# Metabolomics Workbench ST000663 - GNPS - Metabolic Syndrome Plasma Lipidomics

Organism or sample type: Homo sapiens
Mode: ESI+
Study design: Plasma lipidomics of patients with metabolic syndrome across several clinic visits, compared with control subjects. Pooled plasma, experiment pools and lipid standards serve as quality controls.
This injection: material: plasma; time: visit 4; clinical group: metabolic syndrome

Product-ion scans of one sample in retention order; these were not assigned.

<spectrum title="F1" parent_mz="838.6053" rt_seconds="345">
<mzs>184.074 578.519 778.513 780.552 838.594</mzs>
<intensities>13.0 1.2 1.1 100.0 14.7</intensities>
</spectrum>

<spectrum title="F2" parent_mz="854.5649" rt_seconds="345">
<mzs>184.073 476.312 502.333 573.485 577.517 735.427 794.499 801.555 836.607 837.547 851.786 854.560</mzs>
<intensities>10.3 1.0 0.7 1.0 24.3 0.8 2.8 0.6 1.6 3.2 0.7 100.0</intensities>
</spectrum>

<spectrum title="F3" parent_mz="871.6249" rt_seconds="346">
<mzs>88.076 88.114 184.070 611.512 703.590 756.544 756.573 757.566 811.477 811.557 836.541 868.815 871.617</mzs>
<intensities>2.5 17.3 2.9 1.0 0.7 7.5 3.0 1.5 2.0 0.8 1.6 2.5 100.0</intensities>
</spectrum>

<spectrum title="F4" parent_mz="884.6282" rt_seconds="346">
<mzs>100.114 101.115 184.075 446.152 624.484 721.419 783.541 802.521 802.559 824.492 824.523 859.681 884.624</mzs>
<intensities>6.3 3.0 7.2 1.4 1.7 7.1 5.6 6.3 5.6 1.9 8.6 3.9 100.0</intensities>
</spectrum>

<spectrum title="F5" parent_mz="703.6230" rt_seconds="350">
<mzs>86.098 104.108 125.000 166.063 184.074 184.850 184.866 184.962 185.069 185.168 264.269 502.497 626.491 685.564 701.317</mzs>
<intensities>3.9 1.3 8.6 1.4 100.0 2.7 1.3 6.8 2.5 2.3 1.4 1.8 1.4 15.5 8.3</intensities>
</spectrum>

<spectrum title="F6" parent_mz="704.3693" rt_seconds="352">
<mzs>86.098 125.000 184.074 185.076 685.565 686.565</mzs>
<intensities>2.0 4.0 100.0 6.5 1.8 1.4</intensities>
</spectrum>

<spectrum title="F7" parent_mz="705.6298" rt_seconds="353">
<mzs>86.098 125.000 184.074 185.077 186.078 687.572 703.309</mzs>
<intensities>1.6 3.0 100.0 37.6 15.9 4.9 2.8</intensities>
</spectrum>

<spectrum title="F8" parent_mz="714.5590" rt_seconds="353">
<mzs>146.981 184.074 185.073 199.077 219.175 264.259 280.262 454.815 502.497 520.507 542.490 573.486 621.066 666.478 685.016 703.572 707.547 714.554</mzs>
<intensities>1.4 40.3 1.9 1.6 1.7 1.6 1.6 1.7 5.4 6.5 21.9 31.4 2.4 41.4 3.7 100.0 1.6 79.5</intensities>
</spectrum>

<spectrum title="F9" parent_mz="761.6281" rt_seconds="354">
<mzs>184.074 685.558 703.574</mzs>
<intensities>26.7 1.3 100.0</intensities>
</spectrum>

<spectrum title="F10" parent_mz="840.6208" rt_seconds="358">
<mzs>184.074 782.568 840.619</mzs>
<intensities>13.4 100.0 21.7</intensities>
</spectrum>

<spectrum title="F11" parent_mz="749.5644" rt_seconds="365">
<mzs>184.073 184.080 528.516 546.523 719.544 720.023 749.565</mzs>
<intensities>4.3 1.0 14.7 15.0 7.6 1.9 100.0</intensities>
</spectrum>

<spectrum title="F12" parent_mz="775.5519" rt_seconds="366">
<mzs>419.237 444.215 478.322 478.337 522.515 522.532 523.530 550.326 623.489 646.941 646.956 647.446 684.469 685.473 775.557</mzs>
<intensities>2.4 0.6 4.4 2.5 1.3 3.0 0.7 6.0 4.4 0.7 2.2 3.0 2.3 1.5 100.0</intensities>
</spectrum>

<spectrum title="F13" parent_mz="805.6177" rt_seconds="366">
<mzs>125.001 184.073 622.480 746.481 782.558 787.609 803.053 805.615</mzs>
<intensities>0.7 28.4 1.1 2.4 0.9 1.3 1.1 100.0</intensities>
</spectrum>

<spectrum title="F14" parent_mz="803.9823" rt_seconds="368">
<mzs>125.001 184.074 185.078 413.265 603.529 782.569 783.573 784.566 796.860</mzs>
<intensities>1.9 68.5 5.0 9.0 2.1 100.0 97.2 7.2 2.0</intensities>
</spectrum>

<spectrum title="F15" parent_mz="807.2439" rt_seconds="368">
<mzs>86.098 125.000 184.074 185.076 496.338 803.973</mzs>
<intensities>3.0 5.8 100.0 2.5 1.4 3.3</intensities>
</spectrum>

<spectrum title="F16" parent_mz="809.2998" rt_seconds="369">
<mzs>86.098 125.001 184.074 185.077 186.079 794.563 805.980 806.566</mzs>
<intensities>2.5 4.5 100.0 23.7 9.0 5.3 2.0 5.3</intensities>
</spectrum>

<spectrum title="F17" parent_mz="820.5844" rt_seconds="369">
<mzs>184.074 198.090 430.369 493.391 637.447 732.551 733.560 761.441 761.469 807.546 808.575 812.599 817.868 817.954 820.576</mzs>
<intensities>11.3 0.6 10.2 0.8 0.6 1.0 4.4 2.7 3.6 0.7 0.7 1.1 0.7 1.2 100.0</intensities>
</spectrum>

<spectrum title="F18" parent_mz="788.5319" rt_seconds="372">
<mzs>184.072 185.076 186.075 473.269 478.328 496.354 599.508 603.532 605.504 605.532 647.498 729.506 758.568 759.573 760.567 782.568 783.569 784.569</mzs>
<intensities>63.5 12.9 8.5 4.8 5.3 5.4 12.6 52.3 18.0 5.5 9.1 10.1 69.6 74.3 8.7 100.0 63.3 11.9</intensities>
</spectrum>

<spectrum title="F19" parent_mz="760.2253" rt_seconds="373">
<mzs>86.098 125.000 184.073 185.077 186.078 757.138 758.565</mzs>
<intensities>2.3 5.6 100.0 22.9 1.2 2.7 1.4</intensities>
</spectrum>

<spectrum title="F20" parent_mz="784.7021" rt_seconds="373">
<mzs>86.098 125.000 184.073 185.077 186.078 497.344 782.053</mzs>
<intensities>2.3 5.0 100.0 49.4 22.1 1.4 10.6</intensities>
</spectrum>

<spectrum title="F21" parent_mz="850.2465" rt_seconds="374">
<mzs>184.070 185.070 223.060 266.994 281.050 341.019 355.070 371.099 429.089 445.109 445.129 503.108 519.135 577.124 785.572 815.196 815.221 850.243</mzs>
<intensities>4.0 4.0 5.1 6.1 10.3 16.5 47.3 38.1 32.5 10.6 9.9 8.4 9.1 9.3 12.5 3.3 5.0 100.0</intensities>
</spectrum>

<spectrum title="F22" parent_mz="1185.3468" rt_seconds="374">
<mzs>184.072 758.536 758.571 758.583 759.549 771.590 782.572 782.609 783.588 793.593 794.568 796.573 804.541 804.590 805.551 806.568 1185.332 1185.363</mzs>
<intensities>7.7 3.6 3.6 9.0 22.2 7.3 100.0 6.1 34.8 7.4 9.8 7.4 38.0 3.1 5.6 53.2 24.0 6.8</intensities>
</spectrum>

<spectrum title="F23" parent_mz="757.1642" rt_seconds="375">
<mzs>125.000 184.073 185.072</mzs>
<intensities>2.0 100.0 15.5</intensities>
</spectrum>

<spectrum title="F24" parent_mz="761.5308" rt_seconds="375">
<mzs>86.097 124.999 184.073 185.076 186.077 187.080 759.124</mzs>
<intensities>1.8 3.2 100.0 37.7 25.0 2.8 2.8</intensities>
</spectrum>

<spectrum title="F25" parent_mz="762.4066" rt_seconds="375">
<mzs>86.096 125.001 127.003 184.073 185.076 186.078 187.082 188.088 705.537 758.579 759.536 759.591 760.070</mzs>
<intensities>2.7 4.7 2.0 100.0 45.1 33.5 5.0 1.8 1.6 4.4 1.6 5.9 3.3</intensities>
</spectrum>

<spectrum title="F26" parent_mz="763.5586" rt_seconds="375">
<mzs>86.097 127.006 184.073 185.079 186.078 187.080</mzs>
<intensities>4.5 4.3 100.0 62.0 81.9 18.2</intensities>
</spectrum>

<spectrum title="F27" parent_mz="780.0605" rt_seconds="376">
<mzs>125.000 184.073 185.076 758.567 759.573 760.571</mzs>
<intensities>1.2 54.4 5.2 82.0 100.0 35.8</intensities>
</spectrum>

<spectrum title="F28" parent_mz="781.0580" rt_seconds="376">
<mzs>125.005 146.981 184.073 185.077 186.081 367.191 465.230 496.348 502.321 575.504 597.482 598.476 721.476 758.568 759.576 760.576 761.580 762.589</mzs>
<intensities>2.1 6.2 94.2 14.0 6.6 1.8 6.2 2.8 2.8 16.9 48.9 4.7 45.8 50.9 93.9 100.0 38.8 10.2</intensities>
</spectrum>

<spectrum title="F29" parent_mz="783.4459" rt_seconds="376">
<mzs>86.097 125.000 184.073 185.076 781.059</mzs>
<intensities>2.0 4.4 100.0 14.4 3.3</intensities>
</spectrum>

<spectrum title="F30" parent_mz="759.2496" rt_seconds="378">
<mzs>86.098 125.000 166.062 184.073 185.075 496.338 502.329 756.131 757.129</mzs>
<intensities>4.2 7.9 1.3 100.0 6.0 2.2 1.0 4.8 1.3</intensities>
</spectrum>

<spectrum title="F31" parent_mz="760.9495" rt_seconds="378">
<mzs>86.097 125.000 184.073 185.076 186.078 497.342 498.343 577.509 758.129</mzs>
<intensities>2.7 6.5 100.0 50.1 23.8 1.6 1.3 1.1 8.3</intensities>
</spectrum>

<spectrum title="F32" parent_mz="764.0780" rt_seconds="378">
<mzs>86.096 184.073 185.076 186.074 187.078 575.514 579.530 623.500 623.547 760.556 760.580</mzs>
<intensities>1.4 33.2 17.3 10.6 6.3 3.5 64.9 100.0 2.7 7.0 13.3</intensities>
</spectrum>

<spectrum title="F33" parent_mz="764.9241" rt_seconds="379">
<mzs>313.274 340.283 579.533 623.502</mzs>
<intensities>1.3 1.2 68.4 100.0</intensities>
</spectrum>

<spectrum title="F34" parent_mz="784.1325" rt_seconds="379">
<mzs>86.097 125.000 184.073 185.076 758.564 759.569 781.057</mzs>
<intensities>1.9 3.6 100.0 13.6 1.9 1.1 2.0</intensities>
</spectrum>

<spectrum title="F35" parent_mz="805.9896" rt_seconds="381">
<mzs>124.999 184.073 185.075 622.486 746.480 758.571 759.572 760.573 782.569 783.572 784.582 785.585 786.584</mzs>
<intensities>1.2 59.4 4.7 1.5 1.0 4.4 3.6 1.3 1.8 4.4 100.0 96.2 6.5</intensities>
</spectrum>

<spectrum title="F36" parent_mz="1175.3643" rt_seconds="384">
<mzs>184.072 746.565 747.573 758.567 759.573 760.581 780.562 781.555 782.572 783.560 784.583 785.591 786.590 806.562 807.572 808.583 809.592 1175.348</mzs>
<intensities>13.4 11.2 7.5 40.3 6.2 2.2 2.5 2.8 17.7 2.1 100.0 28.8 4.7 4.4 6.2 41.4 3.5 20.2</intensities>
</spectrum>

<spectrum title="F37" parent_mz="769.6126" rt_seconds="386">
<mzs>184.073 579.533 580.537 628.525 752.548</mzs>
<intensities>4.4 13.7 100.0 1.3 7.8</intensities>
</spectrum>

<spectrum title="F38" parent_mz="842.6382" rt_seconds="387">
<mzs>184.073 784.583 842.634</mzs>
<intensities>11.9 100.0 22.3</intensities>
</spectrum>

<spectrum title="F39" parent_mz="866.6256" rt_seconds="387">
<mzs>184.074 610.336 806.573 808.585 866.630</mzs>
<intensities>13.6 1.3 2.8 100.0 15.7</intensities>
</spectrum>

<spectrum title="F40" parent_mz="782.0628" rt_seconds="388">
<mzs>166.061 184.072 185.077 576.504 576.523 722.468 722.492 758.555 758.599 759.570 760.578 760.630 761.579 772.558 772.590 773.572 773.609 774.591</mzs>
<intensities>2.4 100.0 4.7 2.1 2.1 10.6 2.4 4.8 1.6 24.8 18.2 3.2 7.6 2.4 11.0 4.9 4.9 4.9</intensities>
</spectrum>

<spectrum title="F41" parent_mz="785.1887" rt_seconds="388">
<mzs>86.098 125.000 184.073 185.076 496.336 782.063</mzs>
<intensities>3.5 6.3 100.0 2.7 1.6 4.7</intensities>
</spectrum>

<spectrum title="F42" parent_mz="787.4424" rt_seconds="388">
<mzs>86.098 125.000 184.073 185.076 186.078 187.081 772.583 773.586 784.581 785.588</mzs>
<intensities>1.5 3.2 100.0 26.1 15.0 1.6 59.9 3.0 63.2 3.2</intensities>
</spectrum>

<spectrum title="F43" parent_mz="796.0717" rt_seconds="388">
<mzs>184.073 502.335 528.346 579.532 580.523 606.554 623.494 747.494 766.562 772.565 778.549 778.575 784.582 785.591 786.584 787.581 794.011 796.069</mzs>
<intensities>45.5 3.6 5.7 100.0 5.6 8.8 3.3 8.7 9.6 4.4 3.7 3.9 48.4 28.0 11.8 5.1 3.3 13.3</intensities>
</spectrum>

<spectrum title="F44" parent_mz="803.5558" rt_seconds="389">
<mzs>184.073 478.331 502.321 504.349 528.260 528.345 601.516 662.459 675.440 763.458 784.587 785.579 786.590 787.592 792.600 793.582 796.591 803.558</mzs>
<intensities>5.2 11.1 1.7 3.8 1.1 13.0 6.1 1.2 7.3 3.0 3.5 6.9 6.6 4.7 1.8 1.3 5.0 100.0</intensities>
</spectrum>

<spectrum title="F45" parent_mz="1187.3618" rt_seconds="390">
<mzs>184.073 731.597 747.558 758.557 758.590 759.558 766.573 772.588 782.577 783.563 784.582 785.588 786.597 790.577 796.585 806.574 808.588 1187.354</mzs>
<intensities>5.9 1.9 2.9 1.9 1.6 2.2 5.2 43.2 3.7 2.1 100.0 7.8 3.5 1.8 5.2 14.1 9.3 29.1</intensities>
</spectrum>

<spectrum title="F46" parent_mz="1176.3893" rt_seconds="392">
<mzs>184.073 734.565 742.567 742.594 758.563 759.571 766.568 767.576 768.573 772.583 772.614 784.583 785.585 786.582 808.585 808.614 809.582 810.596</mzs>
<intensities>15.7 8.3 5.5 6.6 4.6 5.0 50.8 33.9 15.5 9.0 3.8 100.0 32.6 7.7 13.4 5.5 12.7 8.8</intensities>
</spectrum>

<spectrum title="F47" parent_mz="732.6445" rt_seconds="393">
<mzs>86.098 125.000 184.073 185.076 714.598 730.259</mzs>
<intensities>1.8 3.8 100.0 29.7 7.7 3.4</intensities>
</spectrum>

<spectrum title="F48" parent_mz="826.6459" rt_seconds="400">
<mzs>184.074 185.079 577.519 707.485 766.590 768.586 796.567 808.656 811.587 826.641</mzs>
<intensities>29.7 2.3 1.2 2.1 18.3 95.6 1.0 5.2 1.9 100.0</intensities>
</spectrum>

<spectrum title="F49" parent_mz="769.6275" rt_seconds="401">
<mzs>125.000 184.073 185.076 628.533 760.582 761.586 762.592 767.123</mzs>
<intensities>1.4 60.5 8.9 1.4 100.0 77.4 1.1 1.8</intensities>
</spectrum>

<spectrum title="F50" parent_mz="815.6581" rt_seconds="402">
<mzs>166.062 184.074 185.076 186.080 451.334 630.534 630.574 756.505 757.611 757.644 760.572 761.580 762.586 762.627 794.598 795.589 797.678 815.654</mzs>
<intensities>0.8 27.8 1.2 2.3 1.2 3.5 1.5 2.0 6.1 1.6 6.9 7.3 4.9 0.7 4.7 1.3 3.0 100.0</intensities>
</spectrum>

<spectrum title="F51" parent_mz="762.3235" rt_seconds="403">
<mzs>86.098 125.000 184.074 185.076 186.077 759.144 760.581</mzs>
<intensities>2.0 4.7 100.0 18.0 1.5 1.9 1.3</intensities>
</spectrum>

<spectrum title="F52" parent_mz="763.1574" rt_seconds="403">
<mzs>86.097 125.000 184.073 185.076 186.078 760.142</mzs>
<intensities>2.0 4.4 100.0 29.6 12.1 3.0</intensities>
</spectrum>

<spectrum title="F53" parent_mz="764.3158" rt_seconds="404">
<mzs>86.098 124.999 184.073 185.076 186.078 187.082 579.534 760.578 761.135 761.588 762.590</mzs>
<intensities>2.3 4.1 100.0 33.2 29.9 3.5 7.3 11.2 2.6 8.9 3.9</intensities>
</spectrum>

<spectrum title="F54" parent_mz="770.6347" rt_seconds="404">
<mzs>125.000 184.073 185.076 186.078 760.584 761.588 762.589 763.590 768.127</mzs>
<intensities>1.9 100.0 5.4 2.2 20.8 40.7 34.9 10.3 2.1</intensities>
</spectrum>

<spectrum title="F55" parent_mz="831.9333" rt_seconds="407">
<mzs>184.073 185.076 786.597 810.597 811.601 812.581</mzs>
<intensities>45.1 3.0 1.1 100.0 91.0 1.3</intensities>
</spectrum>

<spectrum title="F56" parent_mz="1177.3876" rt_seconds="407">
<mzs>184.073 748.568 758.578 760.582 761.589 762.582 771.612 782.560 782.597 783.571 783.612 786.570 786.597 794.586 808.579 810.602 811.606 834.599</mzs>
<intensities>20.6 5.5 6.0 100.0 19.8 4.7 4.2 7.4 5.0 4.4 4.3 5.9 10.8 4.3 6.1 18.1 6.1 60.5</intensities>
</spectrum>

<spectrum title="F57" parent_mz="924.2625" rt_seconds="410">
<mzs>184.071 221.094 281.054 297.086 341.020 355.071 371.105 415.020 415.050 429.091 445.124 503.120 519.145 810.607 836.603 836.627 889.223 924.256</mzs>
<intensities>3.5 1.3 19.9 17.7 31.0 80.8 43.6 1.8 3.5 46.5 35.5 8.5 7.9 2.5 5.0 5.0 33.7 100.0</intensities>
</spectrum>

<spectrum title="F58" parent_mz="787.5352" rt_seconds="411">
<mzs>86.098 125.000 184.073 185.076 524.368 525.372 785.069</mzs>
<intensities>2.6 5.4 100.0 22.4 1.4 1.1 6.0</intensities>
</spectrum>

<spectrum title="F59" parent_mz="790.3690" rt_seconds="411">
<mzs>86.098 125.000 184.073 185.076 186.077 187.077 526.380 605.551 774.584 775.633 786.582 786.619 787.600 788.610</mzs>
<intensities>3.1 4.5 100.0 38.8 28.7 4.4 2.1 5.4 5.1 2.5 6.1 3.8 20.7 8.0</intensities>
</spectrum>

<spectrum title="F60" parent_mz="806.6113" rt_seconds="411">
<mzs>184.074 502.310 502.334 503.348 506.346 651.528 765.467 784.058 784.595 785.581 785.604 786.600 787.593</mzs>
<intensities>48.0 1.2 1.8 1.1 1.5 1.0 1.1 1.0 1.3 1.3 1.2 100.0 2.2</intensities>
</spectrum>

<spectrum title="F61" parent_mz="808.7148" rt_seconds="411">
<mzs>146.984 184.073 185.075 186.076 603.545 625.515 749.502 786.598 787.602 788.601 789.606 805.990</mzs>
<intensities>1.4 64.4 10.3 2.9 1.9 13.9 17.9 47.4 100.0 88.5 30.2 2.1</intensities>
</spectrum>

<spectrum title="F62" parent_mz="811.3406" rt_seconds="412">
<mzs>86.098 125.000 184.073 185.076 524.370 807.993 808.991</mzs>
<intensities>2.5 4.7 100.0 5.5 1.0 1.7 2.0</intensities>
</spectrum>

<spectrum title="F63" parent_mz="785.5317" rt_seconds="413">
<mzs>86.095 184.073 185.076 186.080 767.598</mzs>
<intensities>2.2 100.0 10.8 2.8 2.2</intensities>
</spectrum>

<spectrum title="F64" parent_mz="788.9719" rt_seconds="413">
<mzs>86.098 125.000 184.073 185.076 186.078 525.375 526.378 786.071</mzs>
<intensities>3.0 6.7 100.0 52.8 25.6 1.7 1.8 12.1</intensities>
</spectrum>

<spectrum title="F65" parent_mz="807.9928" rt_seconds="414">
<mzs>125.000 184.073 185.076 786.600 787.603 788.606</mzs>
<intensities>1.3 51.6 4.2 100.0 91.7 4.6</intensities>
</spectrum>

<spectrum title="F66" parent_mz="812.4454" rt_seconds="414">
<mzs>86.098 125.000 184.074 185.076 186.078 810.010</mzs>
<intensities>1.6 3.4 100.0 19.8 5.3 1.7</intensities>
</spectrum>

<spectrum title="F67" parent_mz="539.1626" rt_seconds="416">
<mzs>223.077 264.269 281.052 282.055 283.048 284.052 300.063 301.061 328.963 329.962 417.038 418.032 505.111 506.103 520.506 521.511 522.139 539.164</mzs>
<intensities>5.8 27.1 17.6 30.0 38.4 23.1 9.5 8.5 8.7 7.7 8.1 22.2 9.0 41.6 32.1 9.5 40.1 100.0</intensities>
</spectrum>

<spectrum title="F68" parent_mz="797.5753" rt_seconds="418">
<mzs>125.000 184.074 185.077 502.326 625.513 628.536 749.508 779.633 786.599 787.606 788.604 789.605 790.612</mzs>
<intensities>2.0 100.0 7.7 2.6 3.5 2.9 5.7 2.3 34.8 8.4 11.0 8.4 3.5</intensities>
</spectrum>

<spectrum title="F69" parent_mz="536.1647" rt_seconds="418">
<mzs>73.049 147.064 149.047 207.032 221.086 225.045 248.985 265.019 281.052 299.063 326.966 341.018 344.976 355.074 415.038 503.109 519.138 536.167</mzs>
<intensities>3.3 7.2 3.6 3.7 9.5 3.6 4.3 9.0 100.0 16.7 21.7 14.7 2.8 3.4 30.6 51.5 23.8 68.9</intensities>
</spectrum>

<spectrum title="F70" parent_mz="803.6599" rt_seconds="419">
<mzs>184.073 185.075 387.282 388.298 465.347 662.553 743.553 743.592 745.544 745.596 745.633 769.573 774.592 786.598 796.626 797.625 798.638 803.656</mzs>
<intensities>25.7 1.5 1.2 1.1 2.5 2.1 1.5 4.2 1.2 15.6 2.0 1.0 2.5 12.7 1.3 2.9 1.8 100.0</intensities>
</spectrum>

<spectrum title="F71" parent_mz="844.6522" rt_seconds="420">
<mzs>184.073 786.599 844.646</mzs>
<intensities>13.1 100.0 24.4</intensities>
</spectrum>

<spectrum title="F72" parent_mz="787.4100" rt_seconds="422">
<mzs>86.098 125.000 184.073 185.076 603.531 744.577</mzs>
<intensities>1.5 3.2 100.0 8.8 2.9 8.5</intensities>
</spectrum>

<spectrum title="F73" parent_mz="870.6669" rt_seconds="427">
<mzs>184.073 810.034 812.616 870.665</mzs>
<intensities>11.8 1.1 100.0 19.8</intensities>
</spectrum>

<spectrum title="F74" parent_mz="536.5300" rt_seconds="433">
<mzs>149.049 207.031 253.269 254.272 264.268 265.271 266.276 281.052 282.284 283.282 284.282 326.962 415.037 506.526 518.513 518.530 519.150 536.533</mzs>
<intensities>2.8 2.4 3.3 1.4 22.3 55.0 19.2 12.9 1.9 9.8 6.2 1.5 6.3 2.5 3.9 5.8 1.3 100.0</intensities>
</spectrum>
